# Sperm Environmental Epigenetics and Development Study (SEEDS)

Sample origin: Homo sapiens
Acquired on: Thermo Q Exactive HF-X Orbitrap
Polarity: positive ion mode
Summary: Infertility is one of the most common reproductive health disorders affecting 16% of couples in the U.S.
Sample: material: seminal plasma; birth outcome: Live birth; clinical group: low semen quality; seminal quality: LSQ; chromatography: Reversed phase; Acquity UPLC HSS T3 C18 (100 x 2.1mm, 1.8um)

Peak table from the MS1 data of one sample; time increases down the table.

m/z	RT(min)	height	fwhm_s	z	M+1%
187.0082	0.06	1.8e6	29	-	-
90.0551	0.06	1.1e6	30	-	-
148.9739	0.06	8.9e5	27	-	-
104.1071	0.08	1.2e7	33	-	-
90.0915	0.08	3.7e6	30	-	-
101.0962	0.08	3.0e6	31	-	-
127.1232	0.08	2.8e6	33	-	-
191.9722	0.08	2.5e6	29	-	-
227.9384	0.08	2.4e6	27	-	-
102.0915	0.08	1.6e6	31	-	-
102.0551	0.08	1.5e6	29	-	-
99.0418	0.08	1.2e6	27	-	-
139.9768	0.08	1.0e6	29	-	-
136.9533	0.11	2.1e7	20	-	-
99.0805	0.11	5.8e6	31	-	-
87.0805	0.11	4.3e6	31	-	-
172.9926	0.11	4.2e6	29	-	-
213.9228	0.11	1.9e6	26	-	-
81.0700	0.11	1.7e6	31	-	-
134.9579	0.11	1.2e6	27	-	-
99.0442	0.11	1.0e6	31	-	-
164.9483	0.14	3.7e6	29	-	-
153.9561	0.14	2.8e6	27	-	-
85.0285	0.14	1.8e6	31	-	-
163.9404	0.14	1.6e6	27	-	-
158.9769	0.14	1.1e6	29	-	-
104.0707	0.14	9.0e5	30	-	-
103.0391	0.16	1.6e6	31	-	-
97.0077	0.16	1.4e6	27	-	-
118.1227	0.21	1.7e7	22	-	-
149.9612	0.21	1.6e7	19	-	-
73.0649	0.21	1.2e7	28	-	-
90.9478	0.21	7.0e6	18	-	-
178.9639	0.21	1.5e6	30	-	-
150.9690	0.29	1.4e7	9	-	-
108.9584	0.31	3.1e6	29	-	-
122.9741	0.31	1.6e6	29	-	-
152.9694	0.31	1.4e6	29	-	-
89.0598	0.31	9.7e5	31	-	-
136.9534	0.34	1.9e7	6	-	-
164.9846	0.34	2.9e6	29	-	-
161.0122	0.34	2.7e6	13	-	-
90.9768	0.34	1.4e6	29	-	-
83.0217	0.36	3.3e6	25	-	-
225.0430	0.43	1.7e6	33	-	-
105.0032	0.46	1.2e7	5	-	-
72.0808	0.46	5.9e6	4	-	-
239.6654	0.46	5.4e6	6	2	32
119.0188	0.46	5.1e6	6	-	-
86.9925	0.46	3.1e6	5	-	-
232.6576	0.46	2.9e6	5	-	-
322.1973	0.46	1.9e6	5	-	-
143.1181	0.46	1.6e6	6	-	-
243.4732	0.46	1.6e6	4	-	-
182.6497	0.46	1.5e6	5	-	-
153.1311	0.46	1.2e6	6	-	-
97.0285	0.46	1.1e6	7	-	-
197.1209	0.46	8.9e5	5	-	-
94.1036	0.48	2.0e7	5	-	-
85.5903	0.48	1.8e7	5	-	-
79.5863	0.48	6.0e6	5	-	-
168.1364	0.48	5.4e6	6	2	21
141.1387	0.48	3.7e6	5	-	-
159.1311	0.48	3.6e6	6	-	-
365.2759	0.48	3.4e6	9	1	17
71.5747	0.48	3.2e6	5	-	-
165.1311	0.48	3.2e6	6	2	18
186.1966	0.48	3.0e6	6	-	-
98.0965	0.48	1.9e6	7	-	-
156.1259	0.48	1.8e6	5	-	-
70.0652	0.48	1.6e6	5	-	-
172.1809	0.48	1.5e6	6	-	-
264.1679	0.48	1.2e6	6	-	-
176.1339	0.48	1.1e6	5	-	-
176.0919	0.48	1.1e6	6	-	-
167.1286	0.48	9.9e5	6	-	-
213.2074	0.48	9.9e5	6	-	-
165.6232	0.48	9.5e5	6	-	-
114.0915	0.48	9.3e5	31	-	-
128.5710	0.48	9.3e5	5	-	-
130.1358	0.48	8.7e5	7	-	-
110.0965	0.48	8.7e5	5	-	-
140.9526	0.49	1.9e7	4	-	-
142.5897	0.49	1.7e7	4	-	-
101.0085	0.49	1.6e7	4	-	-
171.1003	0.49	1.5e7	4	2	15
251.1601	0.49	1.4e7	4	1	12
126.9370	0.49	1.3e7	4	-	-
151.0089	0.49	1.2e7	4	-	-
133.0347	0.49	1.1e7	4	-	-
142.9495	0.49	1.1e7	4	-	-
162.9588	0.49	1.0e7	4	-	-
137.0297	0.49	9.4e6	4	-	-
116.9860	0.49	8.9e6	6	-	-
148.9433	0.49	8.8e6	4	-	-
145.6075	0.49	6.4e6	6	-	-
128.9339	0.49	6.3e6	4	-	-
145.0347	0.49	5.0e6	4	-	-
166.6366	0.49	4.9e6	6	-	-
138.1259	0.49	4.4e6	6	-	-
